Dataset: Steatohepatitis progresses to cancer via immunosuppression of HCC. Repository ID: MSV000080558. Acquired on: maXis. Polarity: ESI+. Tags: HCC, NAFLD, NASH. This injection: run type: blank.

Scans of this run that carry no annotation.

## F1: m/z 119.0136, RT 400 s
'82.927': 306; '85.007': 546; '98.948': 400; '99.999': 640; '102.012': 347; '107.020': 480; '108.011': 560; '117.016': 360; '119.017': 999

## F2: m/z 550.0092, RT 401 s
'74.929': 50; '95.009': 74; '111.966': 53; '115.958': 238; '166.944': 80; '185.949': 97; '227.037': 69; '229.917': 95; '247.926': 71; '251.134': 50; '256.978': 82; '257.974': 53; '269.912': 71; '294.856': 50; '318.976': 57; '319.929': 55; '328.940': 51; '466.998': 80; '469.990': 57; '518.003': 90; '518.706': 90; '526.123': 92; '526.504': 97; '526.992': 999; '527.490': 303; '528.002': 219; '537.950': 51; '538.508': 214

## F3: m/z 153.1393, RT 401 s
'107.929': 50; '107.961': 44; '108.955': 44; '113.961': 59; '115.950': 107; '125.971': 46; '130.962': 50; '131.974': 122; '148.975': 52; '150.978': 44; '153.139': 999

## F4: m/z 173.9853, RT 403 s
'87.982': 105; '88.096': 105; '91.902': 157; '115.966': 99; '125.963': 134; '129.089': 163; '131.930': 941; '132.003': 93; '132.936': 209; '132.958': 105; '133.930': 93; '145.030': 238; '145.985': 145; '148.007': 157; '148.975': 139; '149.938': 824; '149.965': 226; '149.985': 215; '150.011': 639; '150.934': 151; '150.966': 325; '151.939': 563; '155.971': 401; '157.127': 134; '164.989': 134; '167.952': 418; '169.947': 145; '173.986': 999

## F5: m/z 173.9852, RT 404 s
'88.953': 141; '97.100': 168; '100.942': 215; '106.991': 114; '128.107': 94; '128.122': 107; '131.922': 329; '131.956': 127; '132.004': 436; '132.958': 416; '137.961': 127; '149.942': 965; '150.016': 999; '150.970': 409; '151.937': 154; '151.983': 161; '152.061': 141; '155.971': 315; '159.969': 369; '167.956': 194; '173.986': 375

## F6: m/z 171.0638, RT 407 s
'106.921': 36; '106.995': 54; '107.960': 42; '108.961': 46; '113.956': 80; '129.058': 52; '130.007': 105; '130.063': 50; '130.084': 42; '130.928': 40; '130.965': 60; '131.928': 137; '131.973': 52; '131.999': 46; '147.976': 42; '148.018': 117; '148.945': 42; '148.977': 119; '149.928': 64; '149.944': 76; '150.007': 38; '155.113': 56; '164.990': 32; '171.063': 999

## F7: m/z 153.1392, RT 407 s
'93.069': 103; '107.068': 123; '107.940': 103; '107.959': 160; '108.960': 99; '109.962': 111; '111.970': 366; '112.004': 45; '112.972': 144; '113.963': 263; '115.939': 78; '125.084': 123; '128.008': 111; '131.973': 173; '133.926': 214; '134.120': 78; '134.955': 90; '135.097': 90; '136.105': 86; '142.963': 74; '146.033': 115; '153.138': 999

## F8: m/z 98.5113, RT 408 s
'77.997': 77; '86.007': 59; '86.962': 27; '86.978': 26; '87.003': 999; '90.946': 48; '91.920': 34; '92.056': 23; '95.010': 40; '96.009': 920

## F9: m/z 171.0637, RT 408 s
'107.958': 45; '108.001': 132; '130.009': 168; '130.087': 235; '130.991': 58; '131.927': 35; '147.944': 113; '148.021': 200; '148.950': 93; '150.010': 71; '151.945': 71; '155.070': 68; '157.902': 64; '158.973': 61; '165.016': 90; '165.955': 90; '171.063': 999

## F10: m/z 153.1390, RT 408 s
'97.967': 75; '100.968': 50; '107.955': 64; '109.958': 55; '111.966': 100; '113.963': 213; '114.068': 64; '129.979': 138; '130.972': 77; '131.974': 77; '135.099': 44; '143.969': 83; '148.973': 77; '149.968': 89; '151.124': 61; '153.140': 999

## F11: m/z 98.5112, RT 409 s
'77.998': 151; '80.939': 23; '86.006': 155; '87.003': 999; '87.035': 28; '88.005': 27; '90.008': 23; '90.947': 78; '95.010': 67; '96.008': 606; '97.010': 42

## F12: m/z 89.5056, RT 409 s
'77.998': 54; '86.005': 101; '87.003': 999

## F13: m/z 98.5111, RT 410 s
'77.998': 68; '82.994': 46; '86.006': 96; '87.003': 999; '88.004': 42; '90.946': 58; '95.010': 63; '96.008': 739

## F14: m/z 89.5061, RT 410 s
'77.997': 68; '86.005': 98; '87.003': 999

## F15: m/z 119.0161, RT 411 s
'94.939': 583; '98.948': 610; '108.016': 999; '108.947': 555; '112.982': 305

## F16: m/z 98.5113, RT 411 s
'78.000': 25; '82.983': 28; '86.004': 95; '87.003': 917; '90.948': 21; '95.985': 22; '96.008': 999; '96.052': 22; '97.009': 48

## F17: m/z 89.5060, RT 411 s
'77.998': 115; '86.005': 61; '87.003': 999

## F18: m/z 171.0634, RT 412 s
'84.949': 55; '104.006': 91; '125.041': 128; '125.962': 91; '125.986': 99; '127.109': 80; '129.056': 110; '129.980': 84; '130.008': 318; '130.084': 194; '131.932': 99; '132.004': 73; '139.036': 66; '146.962': 73; '148.021': 245; '148.978': 154; '149.940': 88; '150.013': 77; '153.088': 80; '154.122': 91; '158.985': 227; '163.968': 102; '171.064': 999

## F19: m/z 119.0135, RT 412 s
'95.940': 729; '100.076': 567; '105.013': 729; '112.952': 837; '116.025': 810; '117.014': 999

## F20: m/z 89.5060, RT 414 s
'77.997': 77; '86.005': 50; '87.003': 999

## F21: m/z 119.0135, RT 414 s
'82.936': 302; '91.053': 381; '98.952': 999; '99.009': 355; '101.952': 302; '107.957': 631; '108.025': 342; '108.915': 237; '113.966': 854

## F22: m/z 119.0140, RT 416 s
'78.951': 735; '80.937': 617; '89.962': 353; '90.902': 676; '95.943': 911; '97.011': 764; '97.941': 999; '100.077': 794; '105.015': 676; '106.021': 940; '108.015': 852; '111.983': 500; '113.962': 647; '115.944': 999

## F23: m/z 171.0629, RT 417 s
'87.047': 85; '109.954': 79; '125.004': 45; '128.050': 100; '129.996': 70; '130.965': 76; '131.927': 115; '143.978': 54; '148.017': 279; '148.961': 73; '148.981': 154; '149.941': 97; '150.008': 67; '151.950': 48; '154.880': 36; '165.978': 61; '167.012': 73; '167.946': 70; '171.063': 999

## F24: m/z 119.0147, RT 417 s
'74.890': 999; '80.938': 636; '83.082': 757; '113.962': 515; '117.013': 878

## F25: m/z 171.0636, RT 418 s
'88.951': 54; '109.957': 74; '119.082': 74; '125.953': 74; '125.973': 171; '126.061': 84; '130.062': 74; '131.932': 74; '131.973': 101; '142.978': 117; '143.118': 80; '147.975': 74; '148.018': 225; '148.130': 50; '148.975': 389; '149.939': 339; '149.997': 84; '150.016': 174; '167.009': 111; '169.017': 74; '171.063': 999

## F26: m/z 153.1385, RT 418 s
'84.080': 77; '107.957': 175; '109.098': 90; '109.961': 290; '111.960': 49; '113.965': 179; '126.974': 90; '127.969': 94; '129.981': 143; '131.043': 163; '131.950': 114; '131.970': 90; '133.927': 77; '139.022': 122; '140.923': 77; '142.017': 110; '153.139': 999

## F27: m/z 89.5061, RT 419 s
'77.997': 97; '86.006': 81; '87.003': 999

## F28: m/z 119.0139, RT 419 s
'80.936': 413; '85.935': 230; '89.963': 298; '90.903': 207; '94.945': 253; '96.009': 287; '98.949': 195; '101.082': 276; '104.937': 310; '108.013': 999; '117.044': 345

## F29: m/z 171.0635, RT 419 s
'84.957': 124; '97.968': 96; '107.994': 73; '111.080': 133; '120.020': 124; '121.957': 78; '128.971': 128; '129.979': 128; '130.008': 394; '130.090': 124; '131.929': 252; '131.960': 69; '132.001': 64; '139.019': 128; '144.006': 64; '146.969': 82; '147.106': 110; '147.948': 110; '148.011': 110; '148.977': 358; '149.941': 270; '150.018': 257; '150.934': 101; '157.988': 92; '160.056': 133; '167.015': 147; '167.953': 105; '171.062': 999

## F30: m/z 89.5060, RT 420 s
'77.998': 97; '86.005': 45; '87.003': 999

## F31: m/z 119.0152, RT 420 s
'76.035': 551; '90.947': 551; '96.009': 693; '107.022': 510; '107.939': 551; '108.013': 612; '108.977': 490; '113.961': 490; '114.021': 999; '117.012': 591

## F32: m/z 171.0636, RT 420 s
'78.999': 100; '81.068': 117; '98.064': 129; '105.012': 117; '107.959': 100; '113.965': 96; '120.013': 104; '127.968': 179; '129.937': 304; '130.008': 133; '147.971': 71; '148.016': 279; '148.975': 308; '151.939': 204; '153.819': 87; '154.937': 108; '158.975': 87; '167.006': 54; '167.949': 92; '171.063': 999

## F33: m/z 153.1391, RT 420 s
'83.928': 66; '107.957': 190; '109.959': 215; '110.975': 59; '111.056': 72; '111.074': 91; '113.962': 247; '125.968': 112; '129.948': 53; '129.980': 140; '130.017': 91; '130.936': 62; '131.979': 91; '134.060': 53; '134.962': 119; '142.008': 103; '142.950': 72; '153.140': 999

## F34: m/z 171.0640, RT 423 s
'80.992': 69; '113.103': 127; '126.002': 49; '128.971': 91; '129.935': 36; '129.978': 75; '130.009': 238; '130.087': 62; '131.927': 91; '131.971': 85; '137.093': 78; '139.024': 163; '143.050': 108; '143.990': 85; '148.018': 118; '148.951': 59; '148.979': 304; '149.939': 199; '150.019': 108; '155.974': 69; '158.969': 72; '167.007': 150; '171.062': 999

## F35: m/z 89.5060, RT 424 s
'77.998': 56; '86.005': 77; '87.003': 999

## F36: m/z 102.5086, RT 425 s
'79.018': 135; '88.022': 670; '88.056': 117; '89.999': 81; '91.001': 85; '91.997': 103; '92.124': 124; '92.947': 50; '97.028': 999; '99.004': 287; '100.032': 92; '100.946': 46

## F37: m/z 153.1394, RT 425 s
'88.948': 77; '89.059': 118; '94.071': 89; '106.938': 153; '107.960': 121; '109.945': 51; '111.080': 73; '113.961': 38; '125.106': 89; '126.088': 83; '129.985': 86; '130.962': 83; '131.974': 131; '135.108': 41; '141.029': 105; '146.977': 80; '147.992': 64; '153.138': 999

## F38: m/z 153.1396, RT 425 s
'83.047': 65; '87.953': 47; '95.972': 83; '100.026': 86; '107.958': 83; '108.957': 44; '109.956': 296; '110.010': 98; '111.968': 122; '125.963': 56; '131.973': 80; '132.008': 98; '133.925': 113; '134.964': 65; '141.955': 65; '142.969': 53; '146.980': 74; '149.982': 95; '153.140': 999

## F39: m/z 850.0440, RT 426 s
'115.959': 179; '141.074': 122; '204.087': 141; '206.893': 113; '212.915': 113; '237.943': 141; '272.964': 155; '337.946': 146; '342.945': 132; '359.947': 174; '365.781': 151; '401.764': 122; '527.796': 174; '532.874': 170; '559.952': 118; '563.979': 245; '630.835': 141; '675.986': 160; '676.986': 226; '689.254': 132; '694.819': 151; '742.810': 170; '772.438': 141; '808.005': 999; '808.869': 141; '809.014': 438; '843.235': 155; '847.517': 122

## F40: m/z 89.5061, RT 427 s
'77.997': 96; '86.006': 88; '86.972': 22; '87.003': 999

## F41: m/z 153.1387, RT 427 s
'83.048': 53; '89.965': 68; '90.946': 74; '106.047': 112; '107.958': 143; '108.962': 71; '109.958': 78; '109.985': 53; '111.968': 93; '112.957': 93; '113.962': 146; '117.071': 87; '125.109': 81; '127.932': 68; '129.980': 68; '131.974': 65; '135.099': 124; '139.981': 43; '153.139': 999

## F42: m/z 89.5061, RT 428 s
'77.996': 75; '86.003': 49; '87.003': 999

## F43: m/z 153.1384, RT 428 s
'76.916': 93; '84.959': 87; '90.947': 82; '107.959': 48; '108.958': 37; '113.965': 195; '130.963': 93; '131.973': 68; '132.951': 42; '133.929': 99; '135.101': 62; '138.080': 54; '138.926': 76; '146.982': 79; '153.138': 999

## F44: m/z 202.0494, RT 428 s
'87.030': 95; '97.967': 124; '113.964': 99; '115.980': 70; '118.946': 145; '121.966': 194; '123.116': 99; '130.076': 78; '131.976': 107; '132.958': 124; '132.972': 107; '137.960': 153; '141.957': 83; '142.075': 78; '144.959': 91; '149.989': 111; '156.970': 74; '157.996': 140; '158.986': 95; '159.971': 165; '160.963': 206; '177.954': 95; '177.978': 153; '178.978': 202; '179.023': 111; '179.985': 99; '195.965': 132; '202.048': 999

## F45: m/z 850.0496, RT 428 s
'98.057': 72; '229.098': 85; '245.940': 52; '479.687': 77; '500.809': 50; '506.677': 68; '514.764': 48; '521.893': 77; '552.715': 77; '604.927': 109; '605.447': 79; '621.789': 72; '675.978': 164; '695.992': 77; '703.710': 55; '713.265': 52; '733.691': 63; '758.995': 70; '760.759': 48; '799.960': 52; '801.083': 63; '807.856': 66; '807.893': 57; '808.000': 999; '808.989': 197; '823.119': 59; '847.419': 55; '850.043': 212

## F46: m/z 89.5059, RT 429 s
'77.997': 65; '86.005': 86; '87.003': 999; '88.002': 23

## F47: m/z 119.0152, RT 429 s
'99.014': 516; '99.947': 396; '113.959': 448; '116.969': 362; '119.013': 999

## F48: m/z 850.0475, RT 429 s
'135.000': 96; '156.999': 117; '193.971': 96; '275.008': 89; '369.008': 86; '451.949': 113; '465.786': 96; '523.713': 124; '554.197': 96; '592.909': 103; '593.158': 117; '651.026': 127; '655.971': 110; '668.225': 141; '675.971': 93; '679.019': 93; '744.237': 86; '758.942': 110; '761.797': 124; '771.872': 120; '786.581': 86; '789.614': 82; '790.183': 89; '796.623': 82; '802.493': 96; '808.002': 999; '808.992': 182; '850.047': 477

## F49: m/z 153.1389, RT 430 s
'108.953': 62; '113.960': 155; '115.940': 76; '121.036': 85; '125.109': 85; '125.965': 62; '127.074': 85; '132.959': 82; '135.072': 85; '135.104': 168; '139.996': 99; '148.026': 76; '149.973': 108; '153.138': 999

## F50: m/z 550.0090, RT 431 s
'115.957': 159; '116.960': 95; '121.099': 48; '133.970': 46; '168.921': 45; '238.120': 61; '260.862': 63; '265.892': 46; '287.218': 68; '297.261': 59; '314.907': 73; '321.934': 114; '357.957': 46; '365.352': 59; '407.858': 61; '412.185': 59; '445.333': 63; '446.959': 84; '464.711': 46; '493.044': 54; '514.555': 46; '517.001': 54; '525.999': 50; '526.501': 73; '526.995': 999; '527.495': 352; '535.983': 50; '538.502': 109

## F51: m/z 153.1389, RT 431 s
'90.944': 50; '102.104': 85; '107.959': 119; '108.959': 97; '109.983': 85; '110.059': 44; '113.965': 100; '115.947': 94; '125.949': 110; '125.970': 88; '130.072': 81; '131.968': 88; '133.926': 97; '139.956': 66; '153.140': 999
